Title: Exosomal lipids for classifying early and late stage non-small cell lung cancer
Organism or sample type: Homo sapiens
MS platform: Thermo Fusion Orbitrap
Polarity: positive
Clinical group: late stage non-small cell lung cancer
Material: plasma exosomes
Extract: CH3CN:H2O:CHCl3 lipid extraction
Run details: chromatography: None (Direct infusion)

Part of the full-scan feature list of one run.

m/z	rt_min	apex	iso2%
851.789	0.70	3.2e6	-
678.479	0.70	2.3e6	-
722.505	0.70	1.8e6	-
353.136	0.70	1.2e6	-
766.531	0.70	1.1e6	-
635.456	0.70	9.0e5	-
647.459	0.70	8.4e5	-
905.756	0.70	7.8e5	-
810.557	0.70	7.5e5	-
547.403	0.70	7.0e5	-
444.405	0.70	4.0e5	-
854.584	0.70	3.6e5	-
391.284	0.70	3.3e5	-
447.347	0.70	2.6e5	-
898.610	0.70	1.8e5	-
561.041	0.70	1.8e5	-
480.335	0.70	1.7e5	-
604.442	0.70	1.7e5	-
875.710	0.70	1.7e5	-
910.791	0.70	1.6e5	-
692.494	0.70	1.5e5	-
678.779	0.70	1.5e5	-
909.779	0.70	1.3e5	-
433.331	0.70	1.2e5	-
903.820	0.79	3.6e6	-
879.741	0.79	2.1e6	-
820.739	0.79	1.3e6	-
672.577	0.79	7.1e5	-
648.462	0.79	4.1e5	-
904.744	0.79	3.7e5	-
619.743	0.79	3.3e5	-
647.574	0.79	3.0e5	-
634.753	0.79	2.5e5	-
590.392	0.79	2.5e5	-
649.094	0.79	2.3e5	-
825.694	0.79	1.9e5	-
884.774	0.79	1.2e5	-
576.051	0.88	2.5e5	-
605.067	0.88	2.4e5	-
708.130	0.88	1.2e5	-
900.570	0.88	9.9e4	-
909.788	0.96	2.7e5	-
901.726	0.96	2.4e5	-
883.764	1.05	3.6e5	-
882.760	1.14	1.1e6	15
855.741	1.14	6.8e5	-
695.574	1.14	5.9e5	-
361.327	1.14	4.6e5	-
930.848	1.14	3.3e5	-
929.757	1.14	1.9e5	-
680.634	1.14	1.7e5	-
826.698	1.14	1.3e5	-
760.822	1.14	1.1e5	-
907.772	1.23	7.8e5	-
673.589	1.23	4.0e5	-
685.436	1.23	3.2e5	-
827.710	1.23	1.9e5	-
673.581	1.23	1.8e5	-
931.772	1.23	1.8e5	-
902.729	1.23	1.7e5	-
408.308	1.23	1.7e5	-
927.741	1.23	1.5e5	-
1010.925	1.23	1.3e5	-
877.726	1.32	9.4e5	-
905.757	1.32	8.5e5	17
634.876	1.32	6.9e5	-
702.864	1.32	5.0e5	-
770.851	1.32	2.9e5	-
838.838	1.32	2.0e5	-
688.603	1.32	1.5e5	-
823.679	1.32	1.3e5	-
879.741	1.41	2.2e6	13
360.324	1.41	1.9e6	-
881.757	1.41	1.8e6	-
671.574	1.41	1.5e6	-
820.739	1.41	1.4e6	-
675.678	1.41	9.1e5	-
853.726	1.41	7.1e5	-
903.741	1.41	6.0e5	-
855.741	1.41	5.7e5	-
851.710	1.41	3.4e5	-
696.577	1.41	3.1e5	-
894.755	1.41	3.0e5	-
830.802	1.41	2.4e5	-
907.851	1.41	2.4e5	-
853.796	1.41	1.8e5	-
244.191	1.41	1.7e5	-
1320.158	1.41	1.4e5	-
1195.821	1.41	1.3e5	-
702.563	1.41	1.1e5	-
903.820	1.50	3.8e6	-
642.618	1.50	2.3e6	-
895.714	1.50	8.9e5	-
835.604	1.50	5.6e5	-
692.625	1.50	4.8e5	-
811.669	1.50	4.4e5	-
787.669	1.50	4.2e5	-
722.681	1.50	1.4e5	-
1523.370	1.50	1.3e5	-
785.588	1.59	1.9e6	-
921.730	1.59	9.3e5	-
850.777	1.59	7.4e5	-
732.554	1.59	4.3e5	-
772.585	1.59	3.2e5	-
815.700	1.59	2.5e5	-
829.555	1.59	1.3e5	-
649.762	1.59	1.3e5	-
904.591	1.59	1.3e5	-
787.604	1.68	4.7e6	-
780.551	1.68	1.6e6	-
898.734	1.68	1.6e6	-
524.371	1.68	5.2e5	-
766.575	1.68	4.6e5	-
752.607	1.68	2.8e5	-
900.747	1.68	2.7e5	-
785.653	1.68	2.6e5	-
542.927	1.77	1.7e5	-
701.410	1.86	4.6e5	-
689.563	1.86	4.6e5	-
446.888	1.86	2.4e5	-
344.228	1.95	1.8e6	-
300.202	1.95	1.4e6	-
376.298	1.95	1.4e6	-
239.149	1.95	1.2e6	-
242.925	1.95	5.6e5	-
398.374	1.95	4.5e5	-
947.746	1.95	3.0e5	-
477.310	1.95	2.7e5	-
378.900	1.95	2.4e5	-
349.178	1.95	1.7e5	-
558.901	1.95	1.6e5	-
195.123	2.04	2.6e6	-
388.254	2.04	2.2e6	-
921.731	2.04	2.0e6	17
432.280	2.04	1.7e6	-
804.551	2.04	1.2e6	-
796.525	2.04	1.1e6	-
256.175	2.04	9.4e5	-
813.620	2.04	7.9e5	-
781.555	2.04	7.9e5	-
832.583	2.04	7.7e5	-
327.201	2.04	7.5e5	-
820.525	2.04	7.2e5	-
368.425	2.04	7.0e5	-
824.557	2.04	6.7e5	-
217.105	2.04	6.6e5	-
917.699	2.04	6.3e5	-
286.952	2.04	5.9e5	-
270.978	2.04	4.6e5	-
353.209	2.04	4.6e5	-
371.228	2.04	4.4e5	-
283.175	2.04	4.2e5	-
516.302	2.04	3.7e5	-
943.715	2.04	3.6e5	-
472.275	2.04	3.1e5	-
428.249	2.04	3.1e5	-
946.734	2.04	3.1e5	-
277.105	2.04	3.0e5	-
822.541	2.04	2.9e5	-
490.914	2.04	2.9e5	-
560.328	2.04	2.8e5	-
845.700	2.04	2.6e5	-
709.624	2.04	2.5e5	-
791.569	2.04	2.3e5	-
534.940	2.04	2.1e5	-
897.743	2.04	2.1e5	-
386.238	2.04	1.9e5	-
551.381	2.04	1.9e5	-
338.965	2.04	1.9e5	-
466.953	2.04	1.7e5	-
923.760	2.04	1.7e5	-
406.952	2.04	1.6e5	-
844.525	2.04	1.5e5	-
212.149	2.04	1.5e5	-
723.486	2.04	1.4e5	-
895.715	2.13	5.7e6	13
897.731	2.13	4.7e6	19
893.700	2.13	2.4e6	7
869.700	2.13	1.9e6	-
923.746	2.13	1.9e6	20
919.715	2.13	1.6e6	-
871.715	2.13	1.6e6	-
330.978	2.13	5.0e5	-
315.004	2.13	4.9e5	-
891.684	2.13	4.3e5	-
848.557	2.13	4.2e5	-
775.595	2.13	4.1e5	-
815.653	2.13	3.3e5	-
839.653	2.13	3.0e5	-
262.990	2.13	2.7e5	-
690.567	2.13	1.9e5	-
921.744	2.13	1.9e5	-
1545.302	2.13	1.8e5	-
867.684	2.22	7.5e5	-
375.004	2.22	5.3e5	-
841.668	2.22	4.7e5	-
843.684	2.22	4.6e5	-
865.668	2.22	2.2e5	-
941.699	2.22	1.5e5	-
915.684	2.22	1.4e5	-
648.380	2.22	1.3e5	-
359.030	2.31	8.0e5	-
371.101	2.31	7.8e5	-
247.016	2.31	3.3e5	-
471.044	2.31	3.3e5	-
813.637	2.31	2.1e5	-
923.729	2.31	1.5e5	-
388.128	2.31	1.4e5	-
812.607	2.40	9.4e5	-
945.731	2.40	4.9e5	-
756.554	2.40	3.9e5	-
873.722	2.40	2.8e5	-
173.449	2.40	2.5e5	-
729.591	2.40	2.5e5	-
950.817	2.40	2.2e5	-
814.623	2.40	1.8e5	-
562.992	2.40	1.7e5	-
1544.301	2.40	1.6e5	-
1500.374	2.40	1.5e5	-
572.335	2.40	1.4e5	-
797.588	2.40	1.2e5	-
810.601	2.49	8.0e6	-
872.770	2.49	7.1e6	-
900.801	2.49	6.7e6	16
760.585	2.49	6.6e6	10
902.817	2.49	6.3e6	-
806.570	2.49	2.4e6	-
846.755	2.49	2.4e6	-
904.833	2.49	2.4e6	-
703.575	2.49	1.7e6	-
496.340	2.49	1.2e6	-
809.588	2.49	9.7e5	-
926.817	2.49	9.7e5	-
813.684	2.49	9.0e5	-
823.758	2.49	8.8e5	-
818.723	2.49	8.4e5	-
529.399	2.49	8.2e5	-
794.606	2.49	6.6e5	-
844.739	2.49	6.2e5	-
792.708	2.49	6.2e5	-
829.799	2.49	4.2e5	-
796.621	2.49	2.9e5	-
786.656	2.49	1.7e5	-
1523.371	2.49	1.7e5	-
949.805	2.49	1.5e5	-
952.833	2.49	1.5e5	-
899.802	2.49	1.3e5	-
959.883	2.49	1.3e5	-
881.835	2.49	1.3e5	-
876.801	2.58	1.7e7	16
758.569	2.58	1.7e7	8
782.569	2.58	1.2e7	-
850.786	2.58	6.1e6	17
784.585	2.58	4.2e6	-
898.786	2.58	4.1e6	13
753.614	2.58	3.7e6	9
896.770	2.58	1.7e6	-
820.739	2.58	1.5e6	-
924.801	2.58	1.3e6	-
870.755	2.58	1.2e6	-
788.616	2.58	1.1e6	-
879.811	2.58	5.4e5	-
734.570	2.58	5.3e5	-
731.606	2.58	4.9e5	-
836.616	2.58	4.8e5	-
906.848	2.58	4.1e5	-
786.592	2.58	4.0e5	-
860.770	2.58	2.9e5	-
921.773	2.58	2.7e5	-
701.559	2.58	2.6e5	-
681.420	2.58	2.3e5	-
792.590	2.58	2.3e5	-
916.832	2.58	1.2e5	-
875.789	2.67	1.0e7	-
786.601	2.67	1.0e7	-
848.770	2.67	6.1e6	-
812.616	2.67	1.4e6	-
784.576	2.67	1.1e6	-
794.723	2.67	1.0e6	-
907.772	2.67	5.6e5	-
520.340	2.67	3.3e5	-
816.708	2.67	2.5e5	-
518.966	2.67	2.0e5	-
901.726	2.67	1.9e5	-
665.461	2.67	1.6e5	-
929.757	2.67	1.5e5	-
738.661	2.67	1.4e5	-
566.570	2.67	1.2e5	-
822.755	2.76	1.5e6	-
922.786	2.76	8.8e5	-
768.590	2.76	5.3e5	-
906.839	2.76	4.5e5	-
812.672	2.76	2.3e5	-
904.845	2.76	1.6e5	-
827.710	2.76	1.5e5	-
788.607	2.85	1.1e6	-
927.820	2.85	6.4e5	-
445.120	2.85	4.8e5	-
796.739	2.85	3.8e5	-
793.711	2.85	3.7e5	-
873.731	2.85	1.3e5	-
408.308	2.85	1.2e5	-
880.824	2.94	4.8e5	-
279.093	2.94	4.5e5	-
742.575	2.94	1.4e5	-
261.185	2.94	1.4e5	-
790.623	2.94	1.3e5	-
474.940	3.03	3.3e5	-
542.927	3.03	2.3e5	-
610.915	3.03	2.2e5	-
674.593	3.03	1.7e5	-
817.711	3.03	1.4e5	-
774.601	3.03	1.3e5	-
799.669	3.03	1.3e5	-
678.902	3.12	1.6e5	-
663.769	3.12	1.3e5	-
824.770	3.21	9.2e5	-
670.641	3.21	4.1e5	-
768.708	3.21	3.5e5	-
848.539	3.21	2.4e5	-
789.611	3.21	1.8e5	-
1317.217	3.21	1.5e5	-
820.739	3.30	1.5e6	-
879.741	3.30	1.5e6	-
668.625	3.30	1.3e6	-
890.817	3.30	4.2e5	-
203.086	3.30	3.9e5	-
664.603	3.30	3.1e5	-
926.808	3.30	2.3e5	-
790.692	3.30	1.4e5	-
852.713	3.30	1.4e5	-
688.603	3.30	1.4e5	-
677.685	3.30	1.2e5	-
355.070	3.39	2.3e5	-
561.376	3.39	1.8e5	-
673.581	3.39	1.6e5	-
333.283	3.39	1.5e5	-
202.180	3.39	1.3e5	-
786.656	3.39	1.2e5	-
876.570	3.47	1.9e5	-
770.851	3.47	1.4e5	-
783.573	3.56	5.5e6	-
811.604	3.56	3.9e6	-
663.454	3.56	1.6e6	-
834.601	3.56	1.1e6	-
462.147	3.56	9.9e5	-
795.609	3.56	3.5e5	-
565.567	3.56	3.1e5	-
815.700	3.56	2.8e5	-
816.708	3.56	2.5e5	-
921.731	3.65	1.2e6	-
692.634	3.65	2.1e5	-
881.836	3.65	1.5e5	-
1001.791	3.65	1.3e5	-
226.951	3.74	7.5e5	-
498.901	3.74	4.8e5	-
430.914	3.74	4.7e5	-
920.770	3.74	3.8e5	-
987.929	3.74	2.6e5	-
294.939	3.74	1.8e5	-
904.824	3.83	1.1e6	-
566.889	3.83	4.6e5	-
362.926	3.83	3.2e5	-
634.876	3.83	3.2e5	-
886.786	3.83	3.1e5	-
929.836	3.83	3.1e5	-
741.708	3.83	2.6e5	-
702.864	3.83	2.1e5	-
514.875	3.83	1.7e5	-
916.833	3.83	1.6e5	-
829.555	3.83	1.4e5	-
338.342	3.92	1.4e7	-
369.352	3.92	2.7e6	5
808.585	3.92	2.0e6	-
272.295	3.92	1.1e6	-
358.368	3.92	7.6e5	-
704.578	3.92	6.8e5	-
750.559	3.92	6.7e5	-
664.457	3.92	6.6e5	-
676.681	3.92	5.1e5	-
415.212	3.92	4.1e5	-
889.805	3.92	3.7e5	-
932.864	3.92	3.4e5	-
722.681	3.92	3.2e5	-
604.354	3.92	2.4e5	-
1214.040	3.92	2.3e5	-
268.263	3.92	2.1e5	-
769.711	3.92	2.0e5	-
473.399	3.92	1.9e5	-
836.608	3.92	1.7e5	-
702.413	3.92	1.6e5	-
666.618	4.01	1.1e7	-
680.480	4.01	4.9e6	10
690.618	4.01	4.1e6	-
244.263	4.01	3.3e6	-
668.634	4.01	3.3e6	-
288.290	4.01	3.0e6	-
687.548	4.01	2.0e6	12
315.253	4.01	1.6e6	-
764.574	4.01	1.3e6	14
